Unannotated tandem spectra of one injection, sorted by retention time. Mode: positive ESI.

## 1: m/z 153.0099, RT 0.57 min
78.9967 [27.7] 88.9905 [6.7] 90.9799 [6.4] 97.0074 [100.0] 101.0140 [16.3]
104.9961 [11.0] 106.9783 [5.4] 108.9901 [5.2] 109.0114 [13.7] 110.0202 [15.0]
118.0159 [10.6] 120.9903 [5.1] 123.0065 [25.7] 138.9991 [7.4] 140.9805 [21.0]
141.0155 [28.8] 141.9878 [23.0] 142.9958 [10.3]

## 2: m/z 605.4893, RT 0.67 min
123.9889 [8.2] 152.9484 [33.3] 155.9345 [19.8] 168.9643 [6.7] 170.9579 [100.0]
172.9530 [6.6] 173.9449 [6.4] 188.9676 [7.8] 247.9316 [10.1] 321.9361 [7.1]
527.4828 [6.9] 536.4821 [6.6] 544.9893 [5.6] 545.4891 [74.1] 545.9993 [12.2]
546.4917 [6.0] 566.4866 [7.2] 575.4877 [9.2]

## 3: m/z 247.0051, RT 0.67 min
99.0019 [4.9] 123.0218 [4.6] 125.0015 [28.3] 140.9956 [18.5] 142.9699 [7.7]
143.0108 [53.1] 143.9833 [36.5] 153.8940 [19.7] 157.0161 [5.0] 159.0070 [100.0]
168.9191 [22.5] 168.9919 [31.0] 171.9046 [39.6] 185.0078 [7.8] 186.9270 [53.0]
187.0017 [71.4] 189.9197 [7.9] 204.9402 [12.5]

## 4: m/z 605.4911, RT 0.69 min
150.9536 [9.0] 151.9514 [9.2] 152.9473 [44.3] 153.9473 [5.8] 154.9432 [7.3]
155.9356 [19.3] 168.9631 [10.2] 170.9569 [100.0] 171.9525 [7.0] 188.9678 [24.2]
247.9334 [9.9] 321.9292 [11.3] 489.4773 [7.0] 536.4764 [11.7] 545.4877 [72.9]
545.9900 [25.2] 546.4895 [10.6] 575.4955 [12.0]

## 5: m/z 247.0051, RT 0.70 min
79.0170 [4.2] 90.9024 [26.1] 108.9159 [4.7] 121.0576 [5.0] 125.0011 [15.0]
140.9965 [16.9] 143.0117 [37.6] 143.9838 [35.4] 153.8941 [38.7] 159.0068 [100.0]
161.0120 [6.3] 168.9179 [19.3] 168.9908 [20.4] 171.9044 [37.8] 186.9285 [62.2]
187.0004 [49.8] 187.9307 [5.8] 189.9174 [6.8]

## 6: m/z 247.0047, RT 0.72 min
78.9976 [8.6] 90.9019 [8.0] 95.0517 [7.5] 99.0066 [7.6] 108.9152 [14.0]
124.9991 [12.9] 140.9957 [11.8] 143.0123 [37.1] 143.9821 [39.9] 153.8950 [24.2]
159.0057 [100.0] 168.9165 [16.6] 168.9912 [22.2] 171.9054 [37.8] 177.0178 [6.4]
186.9269 [42.7] 187.0017 [37.3] 189.9165 [4.9]

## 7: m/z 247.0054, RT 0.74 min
79.0216 [5.9] 90.9035 [17.1] 97.0057 [12.0] 108.9126 [10.4] 125.0027 [39.6]
140.9927 [23.9] 143.0121 [39.0] 143.9839 [34.2] 144.0122 [6.4] 153.8953 [25.8]
157.0067 [5.5] 159.0071 [100.0] 168.9188 [25.1] 168.9894 [26.5] 171.9053 [46.3]
186.9273 [48.5] 187.0022 [79.9] 189.9143 [17.0]

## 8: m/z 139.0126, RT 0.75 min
78.9961 [32.9] 79.9846 [3.5] 81.0173 [4.5] 87.9898 [4.5] 88.0115 [3.7]
88.9921 [5.4] 93.9916 [3.7] 97.0073 [100.0] 98.0134 [3.3] 101.9956 [3.5]
104.9577 [6.7] 106.9740 [6.5] 110.0122 [3.6] 110.9983 [4.7] 115.0230 [3.9]
122.9684 [9.8] 123.9770 [7.0] 124.9635 [3.6]

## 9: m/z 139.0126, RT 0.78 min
78.9964 [53.3] 79.0211 [8.3] 88.9671 [8.1] 90.9804 [4.6] 91.9911 [3.5]
93.0131 [3.5] 95.0591 [4.1] 95.0968 [6.1] 97.0071 [100.0] 98.0049 [6.7]
102.9964 [10.8] 104.9584 [14.5] 108.9913 [9.4] 111.9836 [4.4] 117.0163 [3.6]
118.0216 [4.3] 120.9902 [6.9] 122.9692 [21.2]

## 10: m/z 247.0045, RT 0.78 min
99.0028 [8.2] 108.9114 [9.3] 124.9999 [30.8] 126.9227 [5.3] 140.9966 [29.8]
143.0113 [58.4] 143.9849 [52.1] 153.8940 [29.0] 157.0114 [11.7] 159.0073 [100.0]
160.0070 [5.5] 166.9959 [5.2] 168.9189 [8.8] 168.9938 [26.3] 171.9039 [38.7]
185.0016 [7.9] 186.9282 [47.0] 187.0021 [86.2]

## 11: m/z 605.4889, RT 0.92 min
95.0104 [7.5] 137.9229 [8.7] 152.9475 [48.5] 155.9301 [9.7] 168.9664 [7.1]
170.9574 [100.0] 171.9629 [7.4] 188.9709 [12.7] 489.4797 [9.9] 490.4815 [7.0]
536.4924 [8.4] 545.4863 [83.3] 545.9908 [8.4] 546.4805 [10.1] 565.9756 [12.4]
566.4760 [9.9] 575.4952 [27.3] 575.9932 [10.3]

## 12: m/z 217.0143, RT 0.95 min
78.9965 [13.2] 86.0072 [12.9] 87.0026 [10.4] 90.9776 [13.5] 96.0076 [14.7]
97.0073 [52.4] 104.0136 [18.2] 105.0045 [6.5] 108.9993 [7.6] 117.0035 [8.6]
118.0005 [9.1] 118.9958 [7.2] 138.9801 [7.0] 139.0019 [42.1] 141.9466 [7.1]
141.9875 [42.2] 157.0105 [100.0] 174.9826 [8.9]

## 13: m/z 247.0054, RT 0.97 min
90.9019 [9.3] 99.0055 [11.1] 108.9128 [10.0] 125.0019 [16.6] 125.9704 [8.9]
126.9236 [9.1] 140.9973 [19.3] 143.0108 [59.0] 143.9834 [64.5] 153.8920 [51.2]
159.0069 [100.0] 168.9204 [34.0] 168.9911 [21.2] 171.9047 [43.8] 186.9277 [83.4]
187.0026 [74.5] 189.9134 [20.0] 204.9407 [11.0]

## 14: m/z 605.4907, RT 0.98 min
95.0078 [5.6] 137.9219 [10.2] 152.9477 [58.7] 155.9350 [12.2] 168.9634 [12.2]
170.9582 [100.0] 188.9708 [15.7] 250.9179 [5.8] 320.9214 [7.8] 321.9307 [8.1]
341.9473 [6.7] 342.9208 [5.8] 453.9346 [8.8] 544.9846 [9.1] 545.4880 [90.2]
545.9873 [12.7] 575.4873 [29.3] 576.4926 [6.2]

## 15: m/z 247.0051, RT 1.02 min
90.9033 [7.6] 98.9994 [5.2] 108.9118 [15.6] 125.0011 [36.2] 125.9734 [7.0]
126.9230 [5.5] 140.9962 [21.9] 143.0124 [54.7] 143.9824 [35.3] 153.8924 [27.9]
159.0066 [100.0] 168.9185 [36.6] 168.9900 [32.6] 171.9031 [55.5] 186.9271 [64.9]
187.0013 [76.8] 189.9143 [6.5] 204.9353 [7.0]

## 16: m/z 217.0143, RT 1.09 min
78.9989 [19.1] 79.0191 [8.3] 86.0060 [8.0] 95.0088 [30.9] 97.0071 [42.6]
105.0126 [8.1] 106.9955 [7.4] 116.0056 [11.3] 118.0025 [18.9] 123.9799 [23.2]
126.0098 [9.4] 127.0078 [13.4] 138.9994 [36.6] 141.9875 [52.2] 157.0114 [100.0]
174.9858 [19.7] 186.9643 [9.6] 217.0143 [16.5]

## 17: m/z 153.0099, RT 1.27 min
78.9964 [27.5] 88.9920 [6.6] 93.9835 [6.0] 97.0077 [100.0] 100.9976 [6.8]
101.0141 [14.5] 104.9607 [6.5] 104.9947 [19.3] 109.0091 [7.2] 110.0187 [18.9]
118.0160 [23.3] 122.9701 [5.1] 123.0100 [23.6] 139.0029 [7.6] 140.9773 [15.2]
141.0156 [24.4] 141.9884 [13.9] 142.9967 [4.9]

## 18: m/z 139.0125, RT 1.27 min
78.9969 [31.3] 80.9920 [5.2] 86.9921 [3.8] 88.9950 [10.0] 90.9815 [11.8]
95.0086 [4.7] 97.0080 [100.0] 97.9952 [6.4] 99.0039 [10.4] 100.9998 [10.1]
104.0154 [5.0] 104.9562 [4.4] 108.9924 [7.7] 115.0172 [6.5] 117.0168 [5.2]
120.9844 [8.9] 122.9694 [8.8] 123.9494 [4.5]

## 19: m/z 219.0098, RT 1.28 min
97.0068 [3.9] 99.0034 [4.9] 108.0093 [8.0] 108.9633 [5.4] 122.9878 [9.1]
132.9827 [4.3] 134.9567 [6.8] 138.9537 [4.3] 140.9983 [14.2] 141.9894 [7.1]
143.9288 [6.1] 143.9819 [49.1] 148.9220 [3.7] 158.9542 [25.5] 159.0070 [100.0]
168.9454 [3.7] 178.9473 [4.5] 219.0108 [18.1]

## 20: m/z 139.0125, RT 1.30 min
76.9644 [4.6] 78.9964 [21.0] 79.0208 [5.0] 86.9919 [3.3] 87.9541 [2.5]
88.9890 [5.0] 96.9728 [2.5] 97.0073 [100.0] 104.0072 [3.4] 104.9472 [3.1]
105.0115 [3.3] 106.0093 [3.5] 106.9748 [4.7] 108.9886 [9.6] 109.0123 [8.9]
115.0149 [3.7] 122.9671 [9.4] 123.9221 [3.2]

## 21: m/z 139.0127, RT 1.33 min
78.9956 [21.7] 86.9907 [3.9] 87.9919 [4.0] 91.9490 [5.3] 97.0069 [100.0]
101.0037 [8.5] 102.9996 [4.2] 104.8689 [4.1] 104.9580 [6.5] 105.9645 [4.5]
106.0135 [9.2] 107.9706 [4.5] 109.0101 [10.4] 109.9640 [6.6] 110.0031 [4.9]
111.0061 [3.9] 122.9672 [5.6] 125.0044 [4.6]

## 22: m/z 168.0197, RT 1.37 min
88.0089 [10.4] 91.9835 [8.9] 92.9899 [23.9] 96.0093 [11.7] 99.0065 [9.3]
100.0008 [48.7] 101.0043 [21.6] 101.9981 [50.0] 102.9698 [12.7] 102.9940 [9.8]
108.0160 [100.0] 109.0054 [16.1] 110.0057 [30.6] 111.0019 [24.3] 138.0168 [13.7]
138.9932 [9.4] 151.9981 [17.9] 155.0238 [7.8]

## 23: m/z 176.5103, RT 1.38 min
76.9977 [5.3] 77.9890 [2.9] 86.0031 [35.5] 86.9928 [9.4] 95.0089 [100.0]
95.9998 [13.8] 97.0048 [3.4] 104.0144 [45.0] 105.0133 [3.9] 107.0011 [2.7]
116.0058 [24.5] 117.9993 [2.3] 125.0111 [13.8] 126.0091 [2.2] 137.0014 [2.6]
146.0082 [8.5]

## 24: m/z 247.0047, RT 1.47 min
90.9010 [9.5] 97.0053 [5.8] 108.9156 [9.0] 109.9791 [9.7] 125.0011 [11.4]
127.9891 [7.5] 140.9952 [31.0] 143.0123 [35.0] 143.9833 [21.7] 153.8938 [29.9]
159.0064 [100.0] 168.9193 [21.2] 168.9901 [11.9] 171.9046 [40.2] 171.9796 [5.7]
186.9255 [56.0] 187.0023 [68.2] 189.9117 [11.7]

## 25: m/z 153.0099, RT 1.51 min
73.9714 [6.3] 78.9962 [25.4] 79.0203 [14.5] 88.9915 [6.2] 97.0075 [100.0]
101.0140 [17.4] 104.9946 [11.9] 108.9896 [12.9] 109.0114 [11.2] 110.0192 [30.5]
118.0166 [16.9] 123.0105 [16.9] 123.9790 [8.8] 138.9642 [6.7] 139.0010 [9.1]
140.9815 [26.2] 141.0158 [21.3] 141.9901 [15.5]

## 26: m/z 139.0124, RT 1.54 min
76.9612 [3.6] 78.9970 [54.6] 79.0202 [13.1] 87.9445 [4.3] 88.9915 [11.2]
89.9989 [6.5] 90.9987 [6.2] 96.0261 [3.8] 97.0078 [100.0] 98.0123 [3.6]
104.9586 [8.9] 108.9893 [6.0] 109.0133 [13.9] 114.9867 [3.4] 115.0161 [7.0]
118.0177 [14.3] 118.9838 [6.3] 122.9702 [7.8]

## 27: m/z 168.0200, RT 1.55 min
73.9740 [7.0] 78.0098 [9.0] 78.8977 [6.4] 79.0021 [7.2] 90.9052 [8.9]
92.9918 [23.1] 99.9994 [100.0] 101.0031 [38.8] 101.9978 [76.6] 108.0165 [65.5]
109.0062 [55.7] 111.0034 [15.7] 120.9778 [17.4] 129.0158 [9.8] 131.0065 [20.7]
137.0113 [10.4] 138.0183 [57.1] 138.9886 [18.3]

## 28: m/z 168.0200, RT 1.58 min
69.9985 [12.7] 84.9580 [16.7] 87.0202 [26.3] 90.9983 [16.4] 92.9911 [54.0]
96.0264 [14.6] 99.0098 [23.1] 100.0018 [69.1] 101.0047 [52.8] 101.9978 [66.7]
102.9705 [13.8] 108.0162 [100.0] 109.0063 [48.0] 111.0049 [17.7] 133.9876 [13.5]
138.0174 [46.7] 138.9897 [44.0] 152.0016 [13.4]

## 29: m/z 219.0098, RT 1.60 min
79.0253 [6.1] 88.9687 [4.1] 97.0081 [8.9] 122.9856 [5.0] 134.9532 [11.7]
140.9985 [14.1] 143.9321 [12.2] 143.9842 [49.7] 151.9736 [4.3] 152.9670 [5.8]
157.0116 [7.8] 158.9528 [16.0] 159.0076 [100.0] 160.0120 [4.5] 173.1272 [4.6]
177.0088 [4.6] 200.9921 [6.3] 219.0105 [16.8]

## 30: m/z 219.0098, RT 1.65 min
80.9939 [11.5] 88.9655 [9.8] 97.0076 [12.5] 99.0057 [7.2] 110.9863 [14.0]
122.9867 [23.8] 125.9786 [12.4] 140.9975 [27.5] 143.9302 [29.2] 143.9842 [59.3]
144.9498 [7.1] 153.9272 [11.6] 157.0092 [8.4] 158.8998 [7.6] 158.9534 [12.7]
159.0065 [100.0] 161.1068 [7.8] 219.0084 [17.2]

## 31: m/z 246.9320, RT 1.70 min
90.9036 [15.5] 97.0083 [8.4] 99.0033 [5.5] 108.9130 [5.9] 125.0032 [12.8]
140.9946 [16.0] 143.0116 [41.7] 143.9828 [38.1] 153.8942 [28.0] 157.0089 [4.7]
159.0076 [100.0] 168.9148 [16.2] 168.9911 [22.1] 171.9041 [47.9] 171.9841 [6.6]
186.9283 [62.6] 187.0022 [58.6] 189.9146 [8.5]

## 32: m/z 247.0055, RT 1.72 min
90.9031 [8.5] 97.0064 [9.9] 108.9156 [9.6] 109.9767 [6.2] 140.9969 [16.1]
143.0113 [54.8] 143.9830 [42.9] 153.8934 [27.9] 159.0067 [100.0] 166.9995 [5.6]
168.9173 [45.6] 168.9920 [33.0] 171.9048 [68.8] 185.0046 [16.1] 186.9288 [87.8]
187.0027 [79.8] 189.9138 [16.1] 209.9447 [6.1]

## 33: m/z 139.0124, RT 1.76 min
78.9937 [25.7] 79.0205 [17.7] 86.0030 [4.2] 88.9934 [7.6] 94.9693 [4.3]
96.0041 [4.9] 97.0066 [100.0] 97.9976 [3.7] 99.0066 [6.5] 102.9565 [5.0]
104.0111 [5.3] 104.9584 [11.5] 109.0116 [8.6] 118.0180 [13.0] 122.9684 [13.6]
123.9798 [9.1] 124.9712 [5.2] 126.9982 [4.7]

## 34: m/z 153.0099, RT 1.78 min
78.9958 [42.7] 88.9899 [4.3] 90.9802 [7.6] 97.0068 [100.0] 101.0140 [18.5]
104.9947 [11.2] 108.9902 [14.5] 109.0122 [8.9] 110.0179 [20.6] 118.0177 [18.1]
122.9683 [11.4] 123.9780 [7.3] 124.9845 [5.4] 138.9991 [7.1] 140.9819 [23.7]
141.0145 [15.7] 141.9859 [11.8] 150.9677 [6.8]

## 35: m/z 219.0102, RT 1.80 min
90.0004 [8.7] 90.9469 [5.8] 98.9621 [8.4] 99.0015 [25.1] 99.0447 [5.6]
120.9784 [5.6] 125.9718 [12.8] 129.0059 [6.6] 134.9547 [8.8] 140.9963 [40.7]
143.9305 [7.7] 143.9842 [91.4] 150.9432 [9.4] 154.9473 [8.7] 158.9471 [5.6]
159.0068 [100.0] 161.9920 [10.4] 178.9466 [8.4]

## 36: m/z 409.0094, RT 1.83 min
168.9587 [12.4] 176.9625 [24.3] 184.9859 [13.5] 195.9723 [13.1] 198.9800 [10.7]
211.9791 [13.5] 212.9830 [19.6] 215.0022 [16.1] 226.9774 [14.4] 228.9903 [10.8]
238.9842 [12.4] 254.9773 [34.4] 256.9940 [53.5] 272.9840 [16.6] 275.0071 [78.7]
287.0009 [100.0] 288.0040 [13.6] 305.0137 [68.1]

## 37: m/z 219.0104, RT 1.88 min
72.9365 [3.1] 97.0080 [12.0] 99.0024 [9.9] 106.0110 [3.2] 108.9550 [2.9]
115.9972 [2.9] 127.0050 [4.4] 134.9578 [5.8] 140.9982 [26.1] 143.9276 [6.9]
143.9817 [34.0] 155.0218 [3.0] 157.0121 [6.1] 158.9546 [9.1] 159.0071 [100.0]
171.9791 [3.5] 201.0109 [6.7] 219.0125 [15.5]

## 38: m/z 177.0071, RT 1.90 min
76.9965 [5.2] 77.9888 [8.0] 78.9906 [7.9] 86.0033 [37.9] 86.9941 [18.9]
87.9982 [6.7] 95.0087 [100.0] 96.0048 [44.9] 97.0032 [10.9] 104.0134 [56.2]
105.0114 [17.2] 108.9926 [5.3] 116.0056 [27.1] 117.0031 [26.5] 118.0012 [10.5]
125.0125 [11.0] 126.0113 [6.7] 147.0067 [15.5]

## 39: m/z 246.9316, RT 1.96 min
90.9048 [22.3] 108.9130 [6.0] 125.0006 [20.1] 140.9991 [17.1] 143.0107 [44.6]
143.9836 [36.4] 153.8923 [40.2] 159.0073 [100.0] 168.9184 [44.5] 168.9929 [23.8]
171.9043 [87.7] 171.9812 [6.1] 173.8936 [5.6] 186.9276 [87.8] 187.0028 [36.4]
189.9169 [28.7] 204.9372 [13.3] 246.9335 [6.9]

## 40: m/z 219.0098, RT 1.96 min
79.0198 [4.1] 80.9404 [3.3] 96.9869 [5.2] 99.0062 [7.8] 110.9950 [5.1]
115.0165 [5.0] 122.9682 [4.8] 125.9705 [5.9] 134.9576 [8.8] 140.9965 [18.2]
143.9816 [52.0] 158.9536 [21.5] 159.0072 [100.0] 160.9843 [3.6] 176.9770 [5.2]
196.9539 [4.1] 201.0091 [4.5] 219.0094 [14.1]

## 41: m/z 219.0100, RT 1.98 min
78.9973 [11.3] 80.9912 [7.7] 86.0027 [5.5] 97.0092 [10.3] 98.9905 [6.0]
99.0068 [11.7] 104.0141 [4.9] 140.9979 [25.7] 143.9296 [12.5] 143.9819 [26.5]
158.9553 [23.5] 159.0069 [100.0] 160.9646 [4.9] 166.0739 [6.1] 169.0154 [4.5]
201.0967 [4.0] 211.0361 [4.5] 219.0110 [9.2]

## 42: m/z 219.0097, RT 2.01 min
78.9957 [4.8] 81.0567 [4.9] 90.9807 [5.4] 97.0080 [14.9] 97.0321 [6.5]
97.9700 [4.9] 99.0013 [7.0] 125.9785 [9.1] 134.9570 [9.6] 140.9957 [31.6]
143.9335 [4.9] 143.9836 [23.8] 145.9283 [6.0] 158.9552 [6.8] 159.0076 [100.0]
161.9936 [4.3] 186.9313 [4.9] 219.0092 [19.0]

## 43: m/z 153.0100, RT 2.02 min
78.9961 [32.1] 88.9931 [4.9] 90.9479 [7.7] 90.9782 [7.7] 97.0077 [100.0]
101.0134 [33.7] 104.9943 [17.3] 108.9894 [7.0] 109.0090 [9.1] 110.0174 [15.5]
118.0144 [20.9] 123.0072 [14.5] 124.9820 [5.1] 139.0026 [16.1] 140.9787 [20.7]
141.0146 [25.0] 141.9872 [7.0] 143.9848 [4.7]

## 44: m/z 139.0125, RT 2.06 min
70.9769 [5.5] 78.9960 [30.5] 79.0180 [9.4] 86.0058 [4.2] 86.0168 [4.9]
88.9935 [13.1] 95.9888 [5.1] 97.0068 [100.0] 97.9936 [8.5] 99.0004 [4.9]
100.9924 [6.3] 104.9580 [3.5] 107.9585 [2.4] 110.0082 [6.3] 117.0150 [9.6]
118.9761 [5.4] 122.9671 [13.8] 123.9646 [4.9]

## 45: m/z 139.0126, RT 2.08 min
78.9961 [31.6] 79.0203 [7.9] 87.0187 [4.9] 87.9890 [4.2] 88.9908 [12.5]
95.9988 [3.2] 97.0073 [100.0] 98.0174 [3.6] 98.9950 [3.0] 99.9985 [3.5]
101.9889 [6.5] 104.9575 [2.9] 108.9656 [3.8] 108.9935 [5.0] 109.0123 [3.6]
118.0151 [7.2] 124.9710 [3.8] 125.9588 [3.5]

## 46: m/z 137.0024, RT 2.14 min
76.9984 [4.8] 77.9867 [18.3] 78.9855 [10.2] 86.0018 [27.6] 86.9926 [66.5]
87.9290 [3.1] 95.0091 [100.0] 95.9987 [65.1] 97.0027 [6.8] 99.0070 [2.9]
100.0031 [8.9] 102.9515 [3.5] 103.9535 [4.5] 104.0144 [47.4] 107.9908 [2.7]
115.9966 [5.6] 118.9903 [4.3] 125.0085 [6.8]

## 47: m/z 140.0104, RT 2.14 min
78.9656 [6.5] 78.9987 [32.9] 79.0164 [7.1] 80.9910 [53.3] 81.0220 [10.7]
88.9930 [8.2] 90.9814 [4.2] 97.0079 [100.0] 97.9913 [17.2] 99.0031 [92.1]
101.9922 [9.9] 117.0039 [8.0] 119.0155 [8.2] 122.9488 [11.5] 126.9730 [7.7]

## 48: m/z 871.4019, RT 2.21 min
183.1180 [3.1] 185.1326 [2.8] 279.1179 [10.7] 289.1051 [3.3] 297.1273 [23.7]
298.1324 [4.4] 307.1136 [8.6] 325.1239 [7.8] 343.1339 [6.0] 543.2569 [2.9]
553.2405 [4.2] 561.2629 [2.9] 570.2651 [2.9] 571.2519 [13.8] 589.2626 [100.0]
590.2650 [27.2] 591.2656 [4.8] 607.2723 [8.1]

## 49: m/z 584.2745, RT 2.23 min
143.0871 [12.2] 145.1019 [12.4] 157.1025 [13.9] 171.1191 [11.8] 183.1160 [12.1]
219.1375 [16.0] 247.1347 [12.8] 277.1122 [14.4] 293.1026 [19.0] 295.1196 [13.5]
305.1364 [16.1] 339.1135 [15.6] 357.1225 [29.4] 416.1882 [100.0] 416.6875 [31.5]
425.1911 [44.5] 434.1949 [21.1] 443.2003 [12.8]

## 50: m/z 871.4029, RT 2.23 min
185.1327 [6.2] 279.1172 [10.6] 281.1309 [6.6] 289.1014 [7.2] 297.1293 [20.4]
298.1312 [4.2] 307.1103 [11.8] 325.1201 [11.5] 343.1379 [7.5] 525.2472 [5.9]
543.2594 [10.1] 561.2679 [5.0] 571.2515 [10.6] 572.2556 [5.2] 589.2617 [100.0]
590.2637 [29.5] 591.2740 [4.4] 607.2712 [6.8]

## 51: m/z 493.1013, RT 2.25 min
110.0252 [17.4] 150.9514 [64.3] 152.9695 [27.1] 157.0133 [16.9] 157.1075 [16.9]
168.9605 [100.0] 181.0498 [18.8] 185.0054 [30.9] 231.0214 [18.0] 271.0524 [16.9]
275.0722 [25.4] 291.0675 [20.2] 311.1512 [20.2] 321.0648 [15.2] 337.0755 [21.9]
363.1624 [21.4] 397.0787 [67.8] 415.0997 [22.7]

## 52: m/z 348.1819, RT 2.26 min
117.0303 [15.7] 120.0787 [54.3] 129.0288 [13.9] 129.0735 [16.8] 130.0672 [30.2]
139.1079 [15.9] 142.0648 [14.5] 146.0703 [28.5] 150.9888 [13.9] 153.0037 [14.8]
158.0944 [32.5] 186.0913 [100.0] 191.9270 [26.2] 204.0993 [30.2] 209.0645 [15.0]
243.0292 [16.0] 243.1238 [13.8] 316.0568 [14.1]

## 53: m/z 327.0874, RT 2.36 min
79.0553 [7.0] 125.9729 [5.1] 139.0769 [4.4] 155.8887 [12.8] 165.0892 [8.7]
167.0270 [5.9] 170.9128 [16.6] 173.9036 [12.8] 181.0480 [4.6] 186.9258 [11.0]
188.9223 [38.6] 189.9109 [5.0] 221.0443 [4.2] 248.9247 [16.4] 248.9954 [4.7]
281.0817 [6.6] 309.0748 [5.7] 327.0888 [100.0]

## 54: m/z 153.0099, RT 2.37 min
74.9296 [4.1] 78.9958 [38.4] 90.9812 [7.6] 97.0077 [100.0] 101.0138 [21.5]
104.9516 [4.1] 104.9943 [4.3] 106.9766 [4.5] 108.9863 [8.3] 109.0097 [5.9]
110.0199 [11.8] 123.0074 [11.8] 127.0004 [4.3] 137.9250 [5.6] 139.0004 [10.4]
140.9802 [14.8] 141.0161 [16.6] 141.9882 [11.7]

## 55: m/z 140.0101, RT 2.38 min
77.9856 [10.9] 78.9965 [51.7] 80.9960 [9.9] 86.9930 [8.8] 90.9794 [7.8]
95.0240 [10.0] 95.9972 [18.2] 97.0068 [100.0] 98.9794 [13.3] 99.0036 [49.0]
104.0155 [12.2] 110.0096 [11.5] 110.9833 [11.2] 119.0140 [10.0] 120.0222 [10.8]
124.9650 [48.5] 125.0027 [14.5] 127.9882 [7.5]

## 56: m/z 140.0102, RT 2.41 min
78.9665 [8.2] 78.9982 [27.7] 79.0167 [10.5] 80.9946 [9.1] 90.9894 [10.7]
93.9751 [9.9] 94.9862 [10.5] 97.0080 [100.0] 99.0047 [35.9] 106.9607 [7.2]
115.0164 [6.3] 117.0018 [16.1] 122.9689 [13.4] 124.9649 [14.7] 125.9697 [11.8]
126.9781 [6.4] 135.9376 [4.7]

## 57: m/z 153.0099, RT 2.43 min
78.9965 [50.9] 79.0210 [12.7] 88.9850 [13.9] 90.9810 [9.8] 97.0077 [100.0]
101.0108 [12.0] 104.9949 [25.8] 106.9741 [16.2] 109.0108 [28.2] 110.0172 [26.8]
118.0165 [33.0] 122.9669 [14.8] 123.0087 [53.2] 138.9975 [20.3] 140.9806 [53.5]
141.0154 [39.5] 141.9882 [24.8] 150.9658 [11.8]

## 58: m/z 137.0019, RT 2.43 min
73.9813 [6.5] 77.9878 [18.4] 78.9764 [7.9] 86.0036 [21.4] 86.9938 [75.2]
87.0603 [5.1] 87.9982 [10.6] 95.0086 [100.0] 95.9988 [41.8] 100.9395 [5.6]
102.9468 [10.1] 104.0129 [50.3] 108.0133 [6.3] 109.9880 [7.2] 116.0070 [18.4]
118.9491 [5.4] 121.9316 [5.9] 125.0103 [23.1]

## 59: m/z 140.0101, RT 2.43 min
78.9961 [23.7] 80.9810 [11.4] 80.9941 [15.2] 88.9953 [25.7] 96.0048 [17.8]
97.0071 [100.0] 99.0019 [66.2] 103.0011 [17.5] 108.9983 [11.5] 110.0085 [15.4]
115.0120 [14.9] 117.0124 [15.8] 120.0223 [11.5] 120.9893 [14.2] 122.9671 [14.5]
124.9852 [14.8]

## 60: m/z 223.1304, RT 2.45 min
79.0528 [16.4] 91.0531 [41.6] 95.0563 [8.7] 105.0473 [9.5] 106.9589 [8.6]
107.9915 [9.7] 120.9242 [9.6] 134.0593 [7.8] 134.9534 [7.6] 135.0451 [14.5]
145.9827 [8.5] 151.9529 [8.2] 160.9523 [22.6] 160.9978 [7.2] 163.0009 [7.1]
170.9414 [10.8] 202.0796 [15.3] 223.1302 [100.0]

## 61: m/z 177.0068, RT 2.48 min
76.9979 [6.1] 77.9853 [3.8] 86.0039 [25.4] 86.9928 [7.2] 87.9965 [8.4]
91.0553 [3.7] 95.0088 [100.0] 96.0059 [30.2] 97.0047 [12.6] 104.0141 [53.1]
105.0105 [11.8] 108.9942 [9.5] 116.0060 [24.8] 117.0044 [17.2] 117.9995 [10.4]
125.0115 [14.3] 126.0088 [8.0] 147.0048 [9.9]

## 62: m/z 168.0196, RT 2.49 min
69.9994 [6.0] 89.0110 [6.7] 91.9868 [6.5] 92.9915 [11.4] 100.0010 [100.0]
101.0002 [30.7] 101.9987 [55.5] 102.9986 [6.7] 108.0160 [94.0] 109.0073 [43.0]
110.0100 [10.2] 111.0041 [17.7] 119.0135 [7.4] 120.9801 [10.6] 121.9837 [7.5]
138.0198 [25.9] 138.9880 [14.6] 139.9953 [15.4]

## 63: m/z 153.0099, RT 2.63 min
78.9950 [20.8] 79.0202 [21.2] 97.0081 [100.0] 101.0156 [20.1] 104.9934 [10.7]
108.9928 [29.0] 109.0116 [15.2] 110.0199 [7.8] 110.9462 [5.0] 118.0106 [4.7]
123.0059 [10.9] 125.9509 [5.5] 138.9996 [5.9] 140.9798 [28.8] 141.0191 [25.7]
141.9891 [12.4] 144.0828 [5.1] 150.9542 [8.9]

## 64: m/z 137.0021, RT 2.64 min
76.9963 [3.4] 77.9853 [13.6] 78.0162 [3.6] 78.9834 [3.1] 86.0032 [36.0]
86.9930 [70.8] 87.9906 [7.7] 95.0087 [100.0] 95.9984 [57.3] 97.0027 [8.7]
99.0086 [5.8] 102.9547 [5.8] 103.9426 [5.2] 104.0145 [41.5] 116.0060 [8.9]
120.9619 [7.8] 125.0125 [5.1] 127.0144 [4.3]

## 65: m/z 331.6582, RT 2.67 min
86.0920 [6.9] 105.0349 [10.4] 138.0579 [4.6] 144.0517 [5.3] 149.0588 [12.7]
168.1020 [17.6] 174.0061 [9.5] 196.0983 [11.9] 209.0880 [5.5] 221.0323 [4.9]
231.0610 [10.9] 232.0701 [4.9] 254.0472 [8.1] 254.0749 [6.2] 279.0753 [5.2]
315.0890 [8.0] 321.1465 [4.7] 331.6586 [100.0]

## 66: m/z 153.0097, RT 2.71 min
78.9967 [42.0] 88.9537 [5.6] 90.9780 [14.6] 95.0274 [5.9] 97.0076 [100.0]
101.0135 [16.4] 102.0051 [5.4] 104.9995 [20.3] 106.9685 [7.9] 109.1426 [7.0]
110.0174 [9.9] 117.0001 [18.9] 122.9689 [7.4] 123.0062 [31.0] 138.9975 [10.2]
141.0146 [26.5] 141.9764 [9.4] 150.9641 [6.4]

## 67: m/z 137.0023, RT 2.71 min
74.0110 [6.3] 77.9867 [31.5] 78.9890 [4.8] 86.0027 [36.3] 86.9681 [3.7]
86.9927 [78.7] 87.9276 [5.0] 87.9904 [9.7] 95.0094 [100.0] 95.9987 [91.7]
97.0058 [11.8] 102.9527 [8.4] 103.9824 [3.9] 104.0140 [42.7] 107.9909 [6.0]
109.9876 [3.6] 116.0041 [8.8] 125.0136 [4.4]

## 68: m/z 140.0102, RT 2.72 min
78.9975 [23.3] 80.9919 [37.1] 88.0014 [25.4] 88.9926 [63.8] 95.0121 [28.4]
97.0065 [63.4] 99.0029 [100.0] 101.9931 [26.5] 106.9566 [23.7] 108.9673 [17.4]
109.0185 [19.8] 117.0166 [9.4] 118.9903 [19.3] 119.0135 [20.3] 124.9643 [12.3]
135.9642 [14.7]

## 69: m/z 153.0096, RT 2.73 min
74.9288 [12.9] 78.9967 [48.6] 79.0247 [13.7] 92.0104 [6.8] 92.9443 [11.8]
97.0071 [100.0] 101.0119 [7.7] 104.9953 [16.2] 106.9735 [11.0] 108.9906 [8.4]
109.0117 [15.2] 110.0173 [15.1] 118.9810 [7.3] 122.9668 [14.3] 125.9587 [7.4]
140.9797 [28.1] 141.0169 [41.6] 141.9785 [5.5]

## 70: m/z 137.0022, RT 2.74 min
76.9969 [7.7] 77.9882 [9.6] 78.9988 [3.2] 86.0028 [19.6] 86.0423 [3.6]
86.9929 [50.1] 87.0881 [2.4] 87.9226 [3.0] 95.0086 [100.0] 95.9990 [67.7]
97.0051 [4.4] 102.9520 [2.8] 104.0139 [43.8] 105.0078 [4.9] 107.0012 [4.5]
116.0053 [17.5] 116.9977 [5.5] 125.0108 [5.5]

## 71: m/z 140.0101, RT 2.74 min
78.9946 [58.6] 79.0217 [8.2] 80.9920 [41.8] 81.0147 [8.6] 88.9480 [5.2]
88.9917 [13.7] 90.9872 [11.4] 91.9507 [9.7] 97.0055 [100.0] 99.0028 [60.3]
100.9810 [10.9] 107.9594 [6.2] 115.0185 [7.3] 117.0162 [21.7] 122.9674 [11.1]
124.9931 [3.9] 127.9462 [7.7] 140.0078 [12.4]

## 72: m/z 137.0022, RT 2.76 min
76.9939 [3.3] 77.9860 [18.8] 86.0043 [31.8] 86.9708 [4.2] 86.9926 [84.5]
87.9993 [7.1] 95.0085 [100.0] 95.9984 [62.3] 97.0039 [5.9] 98.0452 [3.1]
100.9890 [7.6] 102.9535 [3.4] 104.0135 [34.9] 104.9469 [3.2] 109.9900 [3.2]
116.0057 [5.3] 120.9661 [3.6] 125.0069 [2.7]

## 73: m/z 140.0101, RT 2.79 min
78.9593 [11.4] 78.9967 [15.6] 80.9927 [18.0] 88.0020 [10.0] 88.9916 [7.8]
94.0663 [14.1] 94.9746 [12.0] 97.0081 [100.0] 99.0030 [47.2] 104.9577 [7.9]
110.9848 [9.1] 117.0133 [18.4] 118.9911 [8.2] 119.0126 [9.6] 120.0235 [9.4]
124.9601 [15.6] 125.0000 [14.5] 127.9421 [7.9]

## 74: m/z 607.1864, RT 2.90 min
99.0443 [21.4] 119.0855 [33.3] 131.0154 [20.3] 135.0814 [17.4] 165.0927 [25.5]
181.0878 [18.4] 183.1012 [100.0] 215.0759 [35.4] 239.0784 [28.4] 257.0812 [28.6]
258.0842 [20.5] 285.0805 [19.3] 303.0881 [68.4] 304.0939 [23.7] 323.6735 [17.0]
324.1677 [16.2] 331.6508 [16.6] 332.1569 [15.5]

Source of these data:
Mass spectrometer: Maxis II HD Bruker q-TOF
Sample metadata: run type: standard
Data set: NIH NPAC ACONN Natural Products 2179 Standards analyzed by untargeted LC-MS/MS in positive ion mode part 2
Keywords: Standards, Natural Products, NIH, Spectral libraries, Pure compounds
